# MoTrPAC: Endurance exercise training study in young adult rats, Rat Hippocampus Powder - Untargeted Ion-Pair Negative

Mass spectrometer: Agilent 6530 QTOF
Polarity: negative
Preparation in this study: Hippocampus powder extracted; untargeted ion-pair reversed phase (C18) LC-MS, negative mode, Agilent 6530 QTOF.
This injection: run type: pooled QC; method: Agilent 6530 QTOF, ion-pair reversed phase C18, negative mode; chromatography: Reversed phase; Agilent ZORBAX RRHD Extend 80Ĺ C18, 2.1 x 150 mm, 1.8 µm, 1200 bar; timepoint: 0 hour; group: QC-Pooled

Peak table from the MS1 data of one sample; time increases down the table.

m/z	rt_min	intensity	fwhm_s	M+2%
943.074	1.51	1.5e3	12	-
973.166	1.51	1.5e3	9	-
1114.183	1.51	1.4e3	10	-
116.073	1.51	1.3e3	9	-
1094.118	1.51	1.3e3	16	-
1066.126	1.52	3.6e3	13	-
606.119	1.52	3.1e3	11	-
931.119	1.52	2.4e3	15	-
982.020	1.52	1.6e3	48	-
1084.093	1.52	1.4e3	15	-
989.133	1.52	1.1e3	12	-
1152.134	1.52	1.1e3	12	-
824.039	1.52	9.9e2	17	-
1086.087	1.52	9.7e2	13	-
726.070	1.54	3.5e3	16	-
947.089	1.54	2.6e3	16	25
486.079	1.54	2.2e3	11	-
1130.154	1.54	2.1e3	12	-
1071.222	1.54	1.7e3	12	-
969.071	1.54	1.5e3	15	-
910.138	1.54	1.4e3	15	-
314.029	1.54	1.0e3	8	-
802.058	1.54	1.0e3	13	-
585.051	1.56	3.7e3	15	-
601.021	1.56	2.9e3	17	-
1110.089	1.56	1.6e3	16	-
1042.047	1.56	1.0e3	16	-
1088.106	1.57	2.8e3	14	-
607.033	1.57	2.7e3	15	-
1127.145	1.57	2.7e3	13	28
318.988	1.57	1.9e3	17	-
923.009	1.57	1.3e3	18	-
1086.009	1.57	1.1e3	15	-
986.125	1.59	4.0e3	13	-
239.937	1.59	3.3e3	18	-
460.005	1.59	3.1e3	18	-
883.059	1.59	3.1e3	13	20
563.070	1.59	2.5e3	15	-
1171.109	1.59	2.4e3	14	-
1193.090	1.59	1.6e3	9	-
1106.076	1.59	1.6e3	13	-
901.026	1.59	1.5e3	15	-
1064.028	1.59	1.1e3	14	-
889.159	1.59	1.0e3	13	-
1104.077	1.59	1.0e3	15	-
760.008	1.59	9.8e2	12	-
867.089	1.61	4.0e3	14	-
742.040	1.61	3.0e3	14	-
1030.087	1.61	2.3e3	13	-
1165.097	1.61	2.2e3	14	-
965.056	1.61	1.3e3	13	-
1144.026	1.61	1.2e3	15	-
303.013	1.62	4.2e3	17	-
1149.125	1.62	3.8e3	14	17
1046.061	1.62	2.5e3	15	-
889.070	1.62	2.4e3	15	-
1024.077	1.62	2.4e3	14	-
1187.078	1.62	2.4e3	13	-
748.052	1.62	2.3e3	15	-
618.990	1.62	1.3e3	9	-
1061.016	1.62	1.2e3	24	-
960.960	1.62	1.2e3	8	-
640.971	1.62	1.1e3	12	-
1126.054	1.62	1.0e3	16	-
925.004	1.62	9.9e2	10	-
905.042	1.64	2.9e3	15	-
764.023	1.64	2.7e3	16	-
790.098	1.64	2.0e3	15	-
1068.041	1.64	2.0e3	13	-
1052.073	1.64	1.5e3	7	-
1062.026	1.64	1.4e3	20	-
1084.011	1.64	1.3e3	10	-
239.071	1.64	1.1e3	4	-
542.002	1.64	1.0e3	10	-
383.098	1.66	2.9e3	9	-
770.033	1.66	1.6e3	11	-
801.975	1.66	1.2e3	12	-
911.055	1.66	1.2e3	15	-
942.994	1.66	1.1e3	14	-
623.004	1.67	2.8e3	11	-
927.024	1.67	2.2e3	12	-
466.014	1.67	1.7e3	17	-
1129.969	1.67	1.0e3	7	-
964.974	1.67	1.0e3	6	-
786.005	1.69	1.6e3	13	-
481.988	1.69	1.5e3	14	-
1090.023	1.69	1.4e3	15	-
949.005	1.69	1.2e3	10	-
400.984	1.69	1.1e3	11	-
644.987	1.69	1.1e3	18	-
1105.990	1.69	1.0e3	12	-
660.957	1.69	1.0e3	6	-
807.985	1.69	9.7e2	7	-
111.020	1.74	2.0e3	11	-
401.984	1.74	1.0e3	9	-
705.151	1.74	9.7e2	17	-
488.012	1.76	1.5e3	7	-
391.131	1.76	1.4e3	4	-
114.934	1.76	1.0e3	23	-
375.134	1.77	1.4e3	8	-
409.017	1.77	1.3e3	7	-
1033.996	1.77	1.2e3	13	-
469.031	1.77	1.1e3	15	-
148.044	1.79	2.3e3	8	-
415.031	1.79	1.2e3	5	-
233.021	1.79	1.1e3	9	-
491.016	1.79	1.1e3	10	-
563.996	1.79	1.1e3	12	-
230.047	1.81	2.6e3	10	-
477.066	1.81	1.5e3	6	-
565.995	1.81	1.5e3	10	-
234.975	1.81	1.4e3	12	-
194.906	1.81	1.3e3	24	-
239.072	1.81	1.3e3	12	-
395.063	1.81	1.2e3	4	-
581.969	1.81	1.0e3	6	-
141.017	1.82	2.6e3	13	-
319.077	1.82	2.0e3	9	-
388.035	1.82	1.8e3	8	-
470.039	1.82	1.7e3	8	-
481.993	1.82	1.5e3	8	-
476.056	1.82	1.2e3	8	-
490.018	1.82	1.1e3	8	-
306.033	1.82	1.1e3	8	-
634.045	1.82	9.7e2	9	-
661.973	1.84	1.1e3	6	-
552.042	1.86	1.3e3	10	-
663.978	1.86	1.1e3	12	-
573.018	1.86	1.1e3	8	-
143.991	1.87	1.4e3	7	-
516.952	1.87	1.1e3	7	-
217.003	1.89	2.5e3	17	-
463.012	1.89	2.3e3	19	-
474.968	1.89	1.6e3	17	-
638.976	1.89	1.4e3	20	-
562.988	1.89	1.1e3	9	-
598.958	1.89	1.0e3	11	-
574.947	1.89	9.9e2	8	-
132.924	1.89	9.7e2	9	-
556.971	1.91	1.8e3	22	-
456.994	1.91	1.8e3	20	-
299.007	1.91	1.5e3	13	-
480.985	1.91	1.4e3	24	-
632.958	1.91	1.2e3	16	-
558.967	1.92	1.2e3	25	-
498.980	1.92	1.0e3	8	-
983.001	1.94	1.6e3	7	-
662.987	1.94	1.0e3	7	-
381.010	1.96	1.5e3	17	-
496.977	1.96	1.3e3	7	-
656.954	1.96	1.1e3	12	-
414.978	1.97	1.7e3	12	-
374.992	1.97	1.6e3	18	-
473.019	1.97	1.5e3	8	-
375.020	1.97	1.3e3	11	-
549.015	1.97	1.2e3	6	-
539.011	1.97	9.7e2	10	-
234.958	1.99	4.3e3	12	-
451.040	1.99	2.5e3	6	-
555.016	1.99	1.8e3	4	-
321.020	1.99	1.4e3	10	-
375.054	1.99	1.3e3	11	-
1079.943	1.99	1.2e3	12	-
479.008	2.01	2.4e3	8	-
494.999	2.01	1.6e3	9	-
648.993	2.01	1.2e3	7	-
670.957	2.01	1.1e3	7	-
533.045	2.02	1.6e3	9	-
250.972	2.02	1.5e3	7	-
561.008	2.02	1.4e3	6	-
609.057	2.02	1.3e3	10	-
606.935	2.02	1.2e3	9	-
315.003	2.02	1.1e3	9	-
530.939	2.02	9.8e2	5	-
397.007	2.04	3.6e3	11	-
408.990	2.04	1.6e3	9	-
592.942	2.04	1.2e3	7	-
220.009	2.06	2.1e3	14	-
572.970	2.06	1.7e3	11	-
545.018	2.06	1.0e3	11	-
474.972	2.07	1.4e3	11	-
498.978	2.07	1.2e3	6	-
1033.991	2.11	9.9e2	8	-
383.125	2.14	1.9e3	9	-
534.089	2.14	1.2e3	5	-
339.164	2.16	2.2e3	8	-
536.206	2.16	1.8e3	7	-
618.216	2.16	1.3e3	7	-
589.195	2.16	1.2e3	10	-
433.123	2.16	1.2e3	6	-
409.130	2.16	1.2e3	7	-
783.225	2.16	9.8e2	4	-
486.222	2.17	2.3e3	7	-
189.098	2.17	2.2e3	6	-
480.206	2.17	1.5e3	4	-
492.241	2.17	1.4e3	9	-
645.317	2.17	1.4e3	11	-
792.246	2.17	1.1e3	6	-
568.225	2.19	1.8e3	14	-
495.252	2.19	1.3e3	10	-
657.272	2.19	1.2e3	5	-
491.132	2.19	1.0e3	10	-
497.151	2.21	1.4e3	11	-
574.247	2.21	1.3e3	10	-
620.220	2.21	9.8e2	8	-
354.083	2.21	9.8e2	9	-
250.952	2.22	2.5e3	10	-
333.143	2.22	2.0e3	9	-
152.030	2.22	1.3e3	14	-
218.111	2.22	1.2e3	6	-
236.003	2.22	1.2e3	12	-
639.297	2.22	1.2e3	10	-
580.162	2.22	9.9e2	7	-
325.043	2.24	1.8e3	10	-
216.853	2.24	1.6e3	9	-
415.149	2.24	1.6e3	12	-
982.027	2.24	1.2e3	11	-
376.099	2.24	1.0e3	10	-
470.054	2.26	1.2e3	7	-
476.076	2.26	1.0e3	8	-
552.060	2.27	1.2e3	15	-
115.922	2.27	1.0e3	7	-
705.137	2.29	1.0e3	13	-
534.095	2.29	1.0e3	6	-
424.136	2.31	4.0e3	8	-
453.196	2.31	1.6e3	23	-
629.153	2.31	1.5e3	24	-
611.180	2.31	1.5e3	16	-
433.166	2.31	1.4e3	7	-
130.088	2.32	2.0e3	14	-
618.225	2.32	1.9e3	10	-
465.144	2.32	1.3e3	11	-
802.269	2.32	1.2e3	11	-
542.239	2.34	2.5e3	9	-
530.284	2.34	2.5e3	8	-
371.188	2.34	2.4e3	13	-
430.224	2.34	2.1e3	8	-
695.317	2.34	1.7e3	8	-
512.227	2.34	1.6e3	10	-
689.296	2.34	1.5e3	8	-
465.147	2.34	1.4e3	11	-
441.259	2.34	1.3e3	6	-
683.361	2.34	1.3e3	15	-
697.306	2.34	1.2e3	6	-
621.236	2.34	1.0e3	7	-
462.138	2.34	9.9e2	7	-
645.172	2.34	9.8e2	8	-
601.359	2.36	4.0e3	7	-
549.217	2.36	3.9e3	10	-
524.266	2.36	3.8e3	9	-
447.173	2.36	3.3e3	15	-
720.266	2.36	2.9e3	9	-
573.210	2.36	2.3e3	9	-
671.324	2.36	2.1e3	9	-
563.173	2.36	2.0e3	6	-
613.312	2.36	1.9e3	6	-
649.194	2.36	1.9e3	12	-
359.150	2.36	1.8e3	12	-
873.343	2.36	1.7e3	7	-
766.389	2.36	1.7e3	5	-
714.246	2.36	1.6e3	7	-
136.108	2.36	1.6e3	15	-
594.228	2.36	1.5e3	19	-
643.173	2.36	1.5e3	17	-
718.255	2.36	1.4e3	8	-
624.241	2.36	1.4e3	15	-
412.111	2.36	1.4e3	10	-
588.201	2.36	1.3e3	7	-
671.172	2.36	1.3e3	11	-
458.237	2.36	1.3e3	7	-
771.299	2.36	1.2e3	6	-
543.197	2.36	1.2e3	9	-
1032.441	2.36	1.1e3	5	-
701.333	2.36	1.1e3	6	-
582.178	2.36	1.0e3	11	-
760.456	2.36	9.9e2	5	-
765.276	2.36	9.9e2	7	-
518.247	2.37	3.5e3	10	-
295.204	2.37	3.4e3	8	-
448.282	2.37	3.3e3	8	-
589.319	2.37	3.3e3	6	-
570.201	2.37	3.1e3	7	35
558.163	2.37	2.9e3	8	-
561.171	2.37	2.7e3	9	-
454.216	2.37	2.7e3	6	-
748.417	2.37	2.6e3	6	-
487.090	2.37	2.5e3	11	-
677.343	2.37	2.5e3	9	-
726.286	2.37	2.4e3	8	-
606.273	2.37	2.3e3	12	-
607.289	2.37	2.2e3	7	-
600.250	2.37	2.1e3	20	-
722.267	2.37	2.0e3	7	-
460.236	2.37	1.9e3	8	-
742.397	2.37	1.8e3	6	-
754.434	2.37	1.8e3	7	-
855.374	2.37	1.6e3	8	-
447.279	2.37	1.5e3	5	-
538.221	2.37	1.4e3	4	-
861.390	2.37	1.4e3	8	-
619.332	2.37	1.3e3	6	-
652.187	2.37	1.3e3	6	-
651.191	2.37	1.3e3	13	-
607.378	2.37	1.3e3	7	-
594.336	2.37	1.2e3	5	-
753.327	2.37	1.2e3	8	-
623.137	2.37	1.1e3	11	-
423.083	2.37	1.1e3	15	-
772.408	2.37	1.1e3	6	-
583.299	2.37	1.0e3	7	-
600.158	2.37	1.0e3	11	-
605.278	2.37	1.0e3	8	-
365.170	2.39	3.4e3	13	-
708.313	2.39	2.9e3	10	-
702.295	2.39	2.9e3	9	-
379.173	2.39	2.8e3	10	-
493.109	2.39	2.4e3	12	-
540.043	2.39	2.3e3	11	-
536.219	2.39	2.2e3	9	-
724.274	2.39	2.0e3	6	-
879.363	2.39	2.0e3	7	-
600.355	2.39	1.8e3	5	-
561.255	2.39	1.7e3	10	-
732.306	2.39	1.4e3	4	-
652.196	2.39	1.3e3	9	-
594.130	2.39	1.3e3	9	-
728.282	2.39	1.3e3	8	-
111.020	2.39	1.2e3	8	-
723.280	2.39	1.2e3	8	-
682.254	2.39	1.1e3	19	-
683.274	2.39	1.1e3	7	-
529.076	2.39	1.0e3	11	-
891.309	2.39	1.0e3	5	-
529.177	2.41	2.0e3	22	-
625.204	2.41	2.0e3	12	-
662.190	2.41	1.9e3	8	-
607.294	2.41	1.8e3	9	-
110.025	2.41	1.8e3	13	-
547.149	2.41	1.7e3	20	-
441.154	2.41	1.7e3	15	-
714.333	2.41	1.5e3	8	-
696.276	2.41	1.3e3	6	-
784.297	2.41	1.3e3	7	-
669.173	2.41	1.3e3	10	-
576.157	2.41	1.2e3	8	-
432.073	2.41	1.2e3	7	-
790.316	2.41	1.2e3	8	-
612.298	2.41	1.1e3	6	-
401.155	2.41	1.1e3	9	-
796.252	2.41	1.1e3	10	-
539.230	2.41	1.1e3	8	-
496.117	2.41	9.8e2	14	-
631.220	2.42	2.7e3	13	-
436.098	2.42	1.9e3	12	-
541.129	2.42	1.7e3	18	-
646.184	2.42	1.6e3	11	-
370.080	2.42	1.4e3	25	-
668.210	2.42	1.3e3	9	-
653.206	2.42	1.3e3	13	-
647.185	2.42	1.2e3	9	-
725.181	2.42	1.2e3	10	-
569.094	2.42	1.1e3	8	-
100.934	2.42	1.1e3	20	-
744.194	2.42	9.8e2	7	-
430.077	2.44	2.4e3	13	-
325.065	2.44	2.2e3	12	-
99.926	2.44	1.9e3	17	-
523.158	2.44	1.7e3	24	-
637.239	2.44	1.7e3	14	-
472.125	2.44	1.7e3	16	-
543.049	2.44	1.6e3	15	-
518.102	2.44	1.4e3	12	-
707.114	2.44	1.4e3	11	-
808.288	2.44	1.1e3	8	-
611.172	2.44	1.1e3	10	-
218.110	2.44	1.0e3	11	-
478.143	2.46	2.6e3	14	-
401.052	2.46	2.6e3	16	-
560.148	2.46	2.3e3	8	-
132.924	2.46	2.1e3	18	-
578.121	2.46	1.4e3	9	-
465.148	2.46	1.4e3	6	-
490.099	2.46	1.4e3	11	-
512.080	2.46	1.3e3	17	-
535.197	2.46	1.3e3	10	-
605.159	2.46	1.2e3	10	-
476.075	2.46	1.0e3	10	-
325.985	2.46	1.0e3	11	-
359.003	2.47	3.5e3	12	-
117.929	2.47	2.7e3	12	-
509.114	2.47	2.2e3	10	-
576.110	2.47	1.9e3	8	-
484.163	2.47	1.8e3	15	-
554.129	2.47	1.8e3	16	-
212.090	2.47	1.7e3	22	-
500.127	2.47	1.4e3	14	-
523.057	2.47	1.2e3	18	-
575.109	2.47	1.1e3	12	-
536.059	2.47	1.1e3	6	-
605.063	2.47	1.0e3	5	-
